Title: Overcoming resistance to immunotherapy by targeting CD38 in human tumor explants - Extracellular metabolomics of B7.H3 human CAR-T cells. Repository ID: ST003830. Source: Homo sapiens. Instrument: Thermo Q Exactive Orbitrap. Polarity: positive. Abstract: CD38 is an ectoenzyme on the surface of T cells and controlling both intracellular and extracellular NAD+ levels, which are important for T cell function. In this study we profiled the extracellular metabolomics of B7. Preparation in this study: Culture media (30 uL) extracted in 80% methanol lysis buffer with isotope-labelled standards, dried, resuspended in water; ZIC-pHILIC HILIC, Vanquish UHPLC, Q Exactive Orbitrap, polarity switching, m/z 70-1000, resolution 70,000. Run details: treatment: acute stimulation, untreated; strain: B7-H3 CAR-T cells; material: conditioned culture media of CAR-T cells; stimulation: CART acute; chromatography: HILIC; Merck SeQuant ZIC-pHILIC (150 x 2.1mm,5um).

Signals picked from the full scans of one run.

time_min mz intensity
4.93 356.125 6.6e5
4.93 158.090 6.3e5
4.93 189.070 5.4e5
4.93 91.053 4.5e5
4.95 150.063 8.9e5
4.95 105.070 6.1e5
4.95 88.278 4.6e5
4.95 311.160 4.4e5
4.95 108.053 4.2e5
4.96 352.937 4.7e5
4.98 481.176 8.0e5
4.98 332.112 6.6e5
4.98 192.102 5.5e5
4.98 169.084 5.0e5
4.98 210.088 3.9e5
4.98 127.050 3.4e5
4.98 193.134 3.2e5
5.00 398.128 7.9e5
5.00 347.083 7.8e5
5.00 236.092 2.8e5
5.02 268.133 1.3e6
5.02 158.093 7.7e5
5.02 146.980 7.0e5
5.02 120.047 5.9e5
5.02 181.080 4.8e5
5.02 326.158 4.6e5
5.02 357.119 4.4e5
5.02 172.080 4.4e5
5.02 171.149 3.9e5
5.02 184.061 3.4e5
5.02 352.943 2.8e5
5.04 166.145 7.3e5
5.04 186.076 7.0e5
5.04 234.149 6.7e5
5.04 395.127 5.6e5
5.04 198.097 5.1e5
5.06 160.061 3.9e5
5.06 312.128 3.5e5
5.06 212.128 3.2e5
5.08 320.151 1.2e6
5.08 248.149 9.8e5
5.08 127.123 6.6e5
5.08 376.177 5.2e5
5.08 145.097 2.7e5
5.10 207.124 4.4e5
5.10 261.108 3.9e5
5.10 157.061 3.2e5
5.12 120.066 3.0e6
5.12 173.045 2.5e6
5.12 258.134 2.2e6
5.12 155.034 1.8e6
5.12 189.073 1.6e6
5.12 213.099 1.6e6
5.12 200.092 1.2e6
5.12 458.200 7.1e5
5.12 358.167 6.6e5
5.12 315.090 6.6e5
5.12 252.034 5.2e5
5.12 222.080 4.6e5
5.12 462.141 4.2e5
5.12 201.087 4.2e5
5.12 392.288 3.5e5
5.12 284.151 2.7e5
5.12 250.051 2.6e5
5.14 394.188 3.2e6
5.14 413.125 2.2e6
5.14 231.098 1.7e6
5.14 137.039 1.0e6
5.14 144.066 1.0e6
5.14 393.192 8.4e5
5.14 220.082 5.8e5
5.14 254.141 5.2e5
5.14 132.066 5.1e5
5.14 231.044 4.9e5
5.14 231.149 4.2e5
5.14 317.140 3.9e5
5.14 240.143 3.4e5
5.14 237.114 3.4e5
5.14 150.055 3.2e5
5.14 337.147 3.1e5
5.16 230.139 1.7e6
5.16 128.071 1.3e6
5.16 312.152 1.2e6
5.16 294.172 7.0e5
5.16 412.129 5.7e5
5.16 95.060 5.3e5
5.16 510.224 5.3e5
5.16 126.060 4.9e5
5.16 204.087 4.8e5
5.16 186.160 4.7e5
5.16 505.243 4.5e5
5.16 280.139 3.5e5
5.16 195.077 3.1e5
5.16 318.047 3.0e5
5.16 242.285 2.9e5
5.16 192.175 2.9e5
5.16 170.118 2.8e5
5.18 111.081 3.1e6
5.18 137.040 1.8e6
5.18 139.098 1.1e6
5.18 168.063 6.0e5
5.18 294.169 5.7e5
5.18 119.090 3.4e5
5.18 388.125 3.2e5
5.18 129.066 3.2e5
5.18 149.082 3.2e5
5.18 276.160 3.0e5
5.19 234.077 9.2e5
5.19 123.081 7.9e5
5.19 248.094 7.6e5
5.19 291.119 6.9e5
5.19 511.138 4.8e5
5.19 319.043 4.1e5
5.19 415.123 3.8e5
5.19 103.039 3.2e5
5.19 260.044 3.1e5
5.19 313.176 3.1e5
5.19 168.077 2.8e5
5.19 200.201 2.6e5
5.21 86.096 2.5e6
5.21 157.067 2.4e6
5.21 214.074 1.1e6
5.21 315.102 9.0e5
5.21 141.071 7.0e5
5.21 242.114 5.7e5
5.21 101.071 5.4e5
5.21 100.044 4.9e5
5.21 163.098 4.9e5
5.21 193.109 3.7e5
5.21 117.066 3.1e5
5.21 218.093 3.0e5
5.21 206.103 3.0e5
5.21 168.068 2.9e5
5.23 142.067 2.4e6
5.23 127.056 1.5e6
5.23 175.077 1.2e6
5.23 240.109 8.1e5
5.23 156.071 7.5e5
5.23 278.149 6.2e5
5.23 185.092 5.8e5
5.23 124.057 5.3e5
5.23 122.072 4.2e5
5.23 178.123 3.8e5
5.23 411.185 3.4e5
5.23 279.051 3.1e5
5.23 181.109 3.0e5
5.23 172.061 2.9e5
5.23 174.081 2.7e5
5.25 104.071 2.5e6
5.25 137.041 2.3e6
5.25 292.125 2.2e6
5.25 101.041 2.1e6
5.25 192.092 1.9e6
5.25 273.084 1.7e6
5.25 308.155 1.5e6
5.25 137.003 8.8e5
5.25 514.156 4.6e5
5.25 109.101 4.4e5
5.25 283.122 4.0e5
5.25 302.104 3.7e5
5.25 126.055 3.7e5
5.25 155.107 3.4e5
5.25 364.136 3.3e5
5.25 181.010 2.9e5
5.25 392.065 2.9e5
5.27 414.121 2.7e6
5.27 509.218 1.6e6
5.27 228.098 9.0e5
5.27 145.047 5.3e5
5.27 214.144 5.0e5
5.27 124.040 5.0e5
5.27 152.047 4.4e5
5.27 282.118 4.2e5
5.27 203.103 4.0e5
5.27 156.066 3.9e5
5.27 288.092 3.9e5
5.27 156.051 3.8e5
5.27 237.052 3.7e5
5.27 207.018 3.5e5
5.27 375.122 3.4e5
5.27 169.134 3.3e5
5.27 201.074 3.2e5
5.27 283.140 2.9e5
5.27 168.083 2.9e5
5.27 196.072 2.8e5
5.27 387.128 2.7e5
5.29 130.159 3.2e6
5.29 255.098 2.8e6
5.29 410.181 2.0e6
5.29 124.087 1.9e6
5.29 409.185 1.4e6
5.29 73.076 1.2e6
5.29 212.103 1.1e6
5.29 200.055 1.1e6
5.29 178.073 8.8e5
5.29 110.035 8.0e5
5.29 119.035 7.9e5
5.29 261.040 6.2e5
5.29 312.095 5.4e5
5.29 179.093 4.5e5
5.29 127.087 4.5e5
5.29 408.188 4.5e5
5.29 136.087 4.4e5
5.29 104.107 4.3e5
5.29 168.139 4.3e5
5.29 172.097 3.9e5
5.29 176.092 3.9e5
5.29 99.055 3.8e5
5.29 155.093 3.7e5
5.29 160.025 3.6e5
5.29 218.103 3.6e5
5.29 269.137 3.3e5
5.29 291.128 3.3e5
5.29 177.000 3.2e5
5.29 297.163 3.1e5
5.29 316.085 2.9e5
5.29 275.139 2.7e5
5.29 188.092 2.6e5
5.31 142.050 1.5e6
5.31 148.097 1.2e6
5.31 140.082 5.7e5
5.31 513.159 4.7e5
5.31 154.098 4.2e5
5.31 155.082 4.1e5
5.31 97.076 3.8e5
5.31 115.087 3.8e5
5.31 128.082 3.8e5
5.31 183.069 3.6e5
5.31 217.155 3.3e5
5.31 370.078 2.9e5
5.33 424.216 3.1e6
5.33 316.137 2.9e6
5.33 269.144 2.8e6
5.33 324.182 2.1e6
5.33 266.104 1.2e6
5.33 427.160 5.8e5
5.33 323.186 4.0e5
5.33 277.176 3.3e5
5.33 186.113 2.9e5
5.35 423.220 1.6e6
5.35 428.156 9.8e5
5.35 380.172 4.7e5
5.35 528.191 3.4e5
5.35 366.137 3.4e5
5.35 212.090 2.7e5
5.37 237.196 3.6e5
5.37 168.069 2.8e5
5.39 187.108 5.9e5
5.41 258.108 1.2e6
5.41 132.118 1.2e6
5.41 262.165 1.2e6
5.41 87.093 6.0e5
5.41 275.158 5.6e5
5.41 270.075 2.6e5
5.42 126.066 2.1e6
5.42 192.066 1.8e6
5.42 73.076 1.3e6
5.42 132.085 1.3e6
5.42 136.076 1.2e6
5.42 98.071 7.2e5
5.42 345.131 4.6e5
5.42 270.145 4.6e5
5.42 232.135 4.1e5
5.42 343.064 3.5e5
5.42 303.228 3.3e5
5.42 120.045 3.2e5
5.44 245.150 1.5e6
5.44 291.170 1.0e6
5.44 217.097 3.8e5
5.44 371.237 3.5e5
5.44 187.225 3.5e5
5.44 261.121 2.8e5
5.46 132.141 2.4e6
5.46 86.117 6.4e5
5.46 132.122 4.5e5
5.46 436.163 3.4e5
5.46 416.261 2.6e5
5.48 132.061 2.7e6
5.48 132.113 1.1e6
5.48 132.092 8.4e5
5.48 241.082 5.0e5
5.48 244.118 3.2e5
5.48 84.064 2.8e5
5.50 144.102 2.4e6
5.50 132.110 1.9e6
5.50 319.116 7.7e5
5.50 146.060 4.9e5
5.50 252.034 3.9e5
5.50 115.123 3.5e5
5.52 175.119 1.0e6
5.52 102.066 6.6e5
5.52 174.132 6.2e5
5.52 210.079 3.8e5
5.52 321.112 3.6e5
5.54 86.094 1.7e6
5.54 86.118 7.4e5
5.54 231.074 3.2e5
5.54 246.153 3.0e5
5.56 269.124 6.5e5
5.56 244.154 5.4e5
5.56 329.143 4.7e5
5.56 187.144 3.9e5
5.56 91.107 3.3e5
5.56 208.064 2.7e5
5.58 86.101 3.0e5
5.60 86.099 2.0e6
5.60 134.110 1.6e6
5.60 138.116 1.2e6
5.62 83.060 3.0e6
5.62 320.134 1.0e6
5.62 227.086 5.9e5
5.62 174.113 4.7e5
5.62 75.031 3.3e5
5.63 132.144 1.3e6
5.67 198.088 3.1e6
5.67 132.061 1.6e6
5.67 220.118 1.0e6
5.67 392.172 7.2e5
5.67 245.096 6.1e5
5.67 151.144 5.6e5
5.67 140.082 5.1e5
5.67 155.082 4.4e5
5.67 466.201 3.3e5
5.67 104.107 3.1e5
5.67 222.096 2.6e5
5.69 166.098 3.6e5
5.69 204.087 3.4e5
5.71 307.113 2.0e6
5.73 168.138 4.0e5
5.73 158.093 4.0e5
5.73 276.090 3.5e5
5.73 216.123 3.5e5
5.73 130.050 3.3e5
5.73 142.069 3.2e5
5.73 280.139 2.9e5
5.73 186.113 2.8e5
5.73 279.159 2.7e5
5.73 314.107 2.7e5
5.75 200.165 3.1e6
5.75 124.087 1.7e6
5.75 172.133 1.7e6
5.75 158.081 1.2e6
5.75 214.091 9.5e5
5.75 128.954 8.7e5
5.75 395.127 5.3e5
5.75 186.076 5.0e5
5.75 234.149 4.9e5
5.75 687.214 4.6e5
5.75 134.118 4.4e5
5.75 168.077 4.4e5
5.75 152.047 4.1e5
5.75 358.197 3.9e5
5.75 212.104 3.5e5
5.75 114.055 3.5e5
5.75 170.118 2.7e5
5.75 168.066 2.7e5
5.75 152.071 2.7e5
5.75 169.134 2.6e5
5.77 370.234 1.6e6
5.77 132.142 1.3e6
5.77 194.085 1.2e6
5.77 202.119 9.0e5
5.77 160.097 8.4e5
5.77 526.222 3.7e5
5.77 198.113 3.6e5
5.77 156.102 3.0e5
5.77 109.101 2.9e5
5.79 350.182 1.4e6
5.79 308.117 5.2e5
5.79 123.041 4.6e5
5.79 162.076 4.4e5
5.79 110.071 4.2e5
5.79 85.028 3.9e5
5.79 178.123 3.7e5
5.79 303.228 3.6e5
5.79 207.124 3.3e5
5.79 142.087 3.0e5
5.79 125.082 2.8e5
5.81 193.134 2.8e5
5.81 84.045 2.7e5
5.83 177.058 3.4e5
5.83 226.180 2.7e5
5.85 132.062 1.9e6
5.85 112.051 1.3e6
5.85 84.081 4.2e5
5.86 193.155 2.2e6
5.86 106.086 1.8e6
5.86 118.080 1.2e6
5.86 127.050 3.0e5
5.86 127.073 3.0e5
5.88 126.055 3.9e5
5.92 118.082 3.2e6
5.92 132.143 2.3e6
5.92 223.165 9.0e5
5.92 86.118 7.6e5
5.92 86.101 6.7e5
5.92 203.055 4.1e5
5.94 86.117 8.1e5
5.94 329.142 5.4e5
5.96 176.066 2.0e6
